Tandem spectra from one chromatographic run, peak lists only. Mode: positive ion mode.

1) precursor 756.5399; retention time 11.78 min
large: 756.535	697.522	644.407	503.380	483.366	417.248	389.144	385.190	320.150	264.116	203.024	185.889	183.210	179.146

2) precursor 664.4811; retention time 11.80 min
large: 664.484	662.573	662.472	661.465	603.460	551.355	549.330	495.248	489.334	312.237	227.088	225.078	209.078	119.053

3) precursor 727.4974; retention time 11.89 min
large: 724.292	699.471	687.437	686.438	685.435	685.052	684.823	667.540	666.532	422.976	243.216	243.176	115.111	87.048

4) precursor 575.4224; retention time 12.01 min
large: 575.423	573.521	473.262	463.300	416.314	403.246	371.357	357.240	296.224	260.985	244.930	244.159	237.977	135.042

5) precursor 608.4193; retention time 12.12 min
large: 608.421	282.313
small: 606.729	606.621	534.610	520.589	510.545	402.986	339.097	302.868	254.286	199.137	133.075	66.921

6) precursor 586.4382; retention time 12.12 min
large: 531.373	530.375	475.316	474.311	473.406	431.304	419.249	418.257	417.309	405.732	362.183	324.216	265.179	133.079

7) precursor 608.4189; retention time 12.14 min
large: 608.422	605.416	282.315
small: 606.538	606.484	606.421	606.332	573.908	520.580	483.530	399.263	332.801	283.318	271.111

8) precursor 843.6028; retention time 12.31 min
large: 843.603	841.503	784.590	783.580	744.989	699.538	511.806	482.360	463.008	399.246	380.258	200.119	110.074	103.010

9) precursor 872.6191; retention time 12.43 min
large: 872.621	870.605	869.564	834.787	534.483	451.713	420.265	279.168	278.966	262.184	257.136	201.124	176.809	133.081

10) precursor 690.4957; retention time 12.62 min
large: 690.499	688.424	663.540	577.382	552.854	465.256	463.319	381.145	349.236	301.145	274.876	253.103	151.977	89.060

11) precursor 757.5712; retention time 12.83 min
large: 757.570	728.338	599.422	567.372	560.497	555.451	454.165	424.987	345.198	209.096	203.132	186.134	155.067	120.970

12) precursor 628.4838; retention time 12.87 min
large: 604.949	561.505	560.495	513.222	457.221	373.235	291.306	266.063	247.171	242.279	237.075	226.996	223.104	155.115

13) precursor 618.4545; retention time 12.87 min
large: 616.457	615.452	561.500	560.500	317.144	295.122	294.044	291.223	255.247	250.935	221.134	131.007	124.091	122.117

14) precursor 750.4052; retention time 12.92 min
large: 747.830	747.452	712.378	711.378	710.381	709.380	560.498	314.161	287.082
small: 748.514	713.398	419.121	219.133	107.973

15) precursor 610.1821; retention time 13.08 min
large: 418.985	415.045	373.076	357.063	356.072	355.067	299.060	285.007	283.317	282.312	281.049	239.094	221.082	149.045

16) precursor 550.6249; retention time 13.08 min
large: 550.621	416.094	371.294	365.776	313.087	278.982	175.127	166.079	158.963	143.041	133.991	120.988
small: 417.282	216.920

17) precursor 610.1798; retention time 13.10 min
large: 418.992	400.977	357.070	356.070	355.068	299.059	285.006	282.314	281.048	239.094	221.085	167.054	149.046	147.064

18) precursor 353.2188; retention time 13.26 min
large: 231.126	230.138	148.089	124.090
small: 310.351	309.112	271.104	254.866	219.875	191.107	189.110	174.064	166.998	149.095

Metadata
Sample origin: Mus musculus
Acquired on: maXis
Preparation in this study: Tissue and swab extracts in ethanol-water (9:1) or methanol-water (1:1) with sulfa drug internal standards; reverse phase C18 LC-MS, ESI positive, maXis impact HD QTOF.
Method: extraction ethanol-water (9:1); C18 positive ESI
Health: healthy
Sex: female
Genotype: germ free
Extract: ethanol-water (9:1)
Data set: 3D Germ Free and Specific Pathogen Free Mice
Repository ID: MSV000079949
